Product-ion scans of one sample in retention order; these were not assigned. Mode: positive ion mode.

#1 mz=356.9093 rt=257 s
90.9766 100
220.9344 58
288.9216 30
80.9481 4
283.1390 3
258.2495 3
267.8874 3
292.9221 3
245.2289 3
82.0521 3

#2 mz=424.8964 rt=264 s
90.9766 100
220.9344 63
288.9215 41
276.1862 6
80.9479 6
197.2505 5
319.3417 5
281.2999 5
225.8953 5
124.9200 5

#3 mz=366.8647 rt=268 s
90.9766 100
327.2038 30
220.9344 17
213.1656 8
115.9353 8
338.8175 8
152.1925 7
56.0001 5

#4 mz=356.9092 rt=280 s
90.9766 100
220.9344 55
288.9213 22
221.9381 5
314.8763 3
195.7812 3
140.1160 3
236.9968 2
88.8674 2

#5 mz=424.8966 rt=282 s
90.9766 100
220.9345 54
288.9217 24
83.0249 4
64.9777 4
217.0957 4
175.9379 4
98.9743 4
186.9216 3
198.9348 3

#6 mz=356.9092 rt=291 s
90.9766 100
220.9345 61
288.9220 18
80.9480 4
247.0179 3
121.1009 3
158.1809 3

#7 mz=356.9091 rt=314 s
90.9766 100
220.9344 54
288.9214 30
234.2028 3
313.2183 3
52.9313 3
97.0357 3

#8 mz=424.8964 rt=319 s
90.9766 100
220.9344 53
288.9215 30
212.0378 5
261.2672 4
60.9491 4
242.0941 4
318.1218 4
64.9777 4
70.0508 4

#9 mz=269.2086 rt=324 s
269.2085 100
73.0398 11
90.9766 7
80.9480 6
230.0474 6
197.1572 5
51.8964 4
64.8940 4

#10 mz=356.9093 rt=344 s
90.9766 100
220.9343 67
288.9220 29
283.7633 5
312.1586 5
311.3574 5
149.1790 5
218.9996 4
238.0281 4
220.7751 4

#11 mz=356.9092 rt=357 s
90.9766 100
220.9345 53
288.9221 24
83.0855 7
110.0260 6
101.1354 5
220.0187 5
117.9402 5
320.9063 4
263.2754 4

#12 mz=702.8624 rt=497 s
226.9513 100
184.0735 98
158.9639 61
90.9765 55
86.0964 10
185.0767 10
385.9398 7
362.9264 7
554.2116 7
659.1443 7

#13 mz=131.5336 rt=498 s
88.0042 100
89.0019 43
115.9641 29
78.9990 15
97.0095 14
117.9595 12
87.0040 10
113.9637 9
77.9989 7
79.9968 6

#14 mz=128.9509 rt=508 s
87.0040 100
113.9637 79
77.9988 66
86.0064 7
111.9683 6
77.0012 4
112.9668 3
96.0092 2
68.9936 2
110.0200 2

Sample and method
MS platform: Q Exactive
Run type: blank
Dataset: Mice GI lumen contents
Keywords: Metabolomics, Mice, Mice GI contents
